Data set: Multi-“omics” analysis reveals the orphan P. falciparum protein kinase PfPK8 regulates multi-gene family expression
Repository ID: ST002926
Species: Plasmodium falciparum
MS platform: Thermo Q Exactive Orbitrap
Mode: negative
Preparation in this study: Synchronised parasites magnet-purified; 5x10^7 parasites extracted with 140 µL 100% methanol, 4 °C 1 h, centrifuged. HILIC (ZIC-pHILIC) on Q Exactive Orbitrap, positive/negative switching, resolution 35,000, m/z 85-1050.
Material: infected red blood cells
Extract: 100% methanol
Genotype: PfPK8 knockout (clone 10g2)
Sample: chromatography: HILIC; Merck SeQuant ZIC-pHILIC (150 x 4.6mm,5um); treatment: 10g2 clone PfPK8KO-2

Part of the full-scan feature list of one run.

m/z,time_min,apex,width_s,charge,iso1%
151.040,27.93,8.7e4,15,-,-
137.024,27.95,9.0e4,20,-,-
113.036,27.95,6.4e4,22,-,-
98.025,27.95,5.8e4,19,-,-
171.984,27.95,5.1e4,15,-,-
432.246,27.97,5.3e4,9,-,-
112.996,27.98,1.9e5,7,-,-
181.072,27.98,1.7e5,15,1,7
96.977,27.98,4.8e4,15,-,-
96.970,28.00,2.7e5,33,-,-
95.980,28.00,7.1e4,14,-,-
91.040,28.01,5.4e4,108,-,-
94.993,28.05,1.0e5,12,-,-
101.024,28.05,9.5e4,111,-,-
206.047,28.05,4.7e4,12,-,-
185.112,28.08,7.6e4,113,-,-
201.113,28.08,5.1e4,12,-,-
371.219,28.11,8.2e4,36,-,-
112.973,28.13,1.2e5,8,-,-
103.015,28.13,7.9e4,76,-,-
165.041,28.13,7.7e4,7,-,-
219.175,28.13,6.7e4,48,-,-
392.299,28.13,6.6e4,14,-,-
145.051,28.13,5.8e4,5,-,-
313.239,28.13,5.0e4,8,-,-
288.157,28.14,1.2e5,10,-,-
125.072,28.14,9.6e4,44,-,-
187.098,28.14,7.9e4,19,-,-
386.238,28.14,7.4e4,19,-,-
131.071,28.14,6.0e4,8,-,-
87.045,28.14,5.7e4,5,-,-
451.262,28.16,1.7e5,11,-,-
170.094,28.16,6.8e4,6,-,-
695.507,28.16,6.7e4,14,-,-
370.234,28.16,5.9e4,11,-,-
112.975,28.18,4.3e5,5,-,-
255.255,28.18,3.1e5,6,-,-
549.305,28.18,7.6e4,7,-,-
155.108,28.18,6.4e4,6,-,-
391.297,28.19,2.5e5,18,-,-
278.148,28.19,1.4e5,19,-,-
199.145,28.19,1.1e5,35,-,-
368.227,28.21,1.5e5,21,-,-
115.040,28.21,1.4e5,126,-,-
286.177,28.21,9.3e4,11,-,-
474.314,28.21,8.5e4,14,-,-
185.105,28.21,7.1e4,5,-,-
340.260,28.21,5.0e4,7,-,-
242.140,28.21,5.0e4,24,-,-
112.979,28.22,4.0e5,13,-,-
89.024,28.22,3.4e5,70,-,-
235.121,28.22,3.1e5,21,-,-
221.155,28.22,2.9e5,25,1,24
495.324,28.22,2.8e5,16,1,38
112.971,28.22,1.1e5,6,-,-
159.066,28.22,9.7e4,7,-,-
313.165,28.22,8.7e4,6,-,-
184.134,28.22,8.0e4,6,-,-
131.091,28.22,7.9e4,11,-,-
157.087,28.22,7.8e4,46,-,-
339.229,28.22,7.3e4,10,-,-
154.087,28.22,6.9e4,31,-,-
142.051,28.22,4.8e4,6,-,-
297.218,28.24,1.5e5,10,-,-
241.192,28.24,1.4e5,13,-,-
284.243,28.24,8.5e4,6,-,-
246.150,28.24,6.8e4,15,-,-
227.178,28.25,4.2e5,9,-,-
152.018,28.25,1.1e5,10,-,-
185.129,28.25,1.0e5,26,-,-
340.224,28.25,6.0e4,9,-,-
274.180,28.25,4.9e4,8,-,-
206.155,28.27,1.3e5,10,-,-
143.071,28.27,9.5e4,8,-,-
863.566,28.28,1.9e5,9,-,-
207.150,28.28,1.7e5,11,-,-
292.192,28.28,1.6e5,14,-,-
145.123,28.28,1.4e5,23,-,-
144.067,28.28,1.1e5,10,-,-
461.250,28.28,9.7e4,34,-,-
223.145,28.28,7.9e4,16,-,-
451.395,28.30,3.6e5,9,-,-
185.155,28.30,2.4e5,15,-,-
271.166,28.30,1.8e5,18,-,-
677.619,28.30,1.8e5,11,-,-
513.410,28.30,1.7e5,9,-,-
321.218,28.30,1.6e5,7,-,-
462.247,28.30,1.3e5,17,-,-
739.636,28.30,1.3e5,11,-,-
535.312,28.30,1.2e5,13,-,-
110.008,28.30,7.0e4,13,-,-
513.230,28.30,5.4e4,5,-,-
311.235,28.31,4.4e5,43,-,-
255.211,28.31,4.1e5,8,-,-
716.525,28.31,4.0e5,20,1,49
788.545,28.31,3.8e5,10,-,-
195.150,28.31,2.2e5,21,-,-
454.338,28.31,1.9e5,13,-,-
677.344,28.31,1.1e5,5,-,-
261.137,28.31,5.6e4,13,-,-
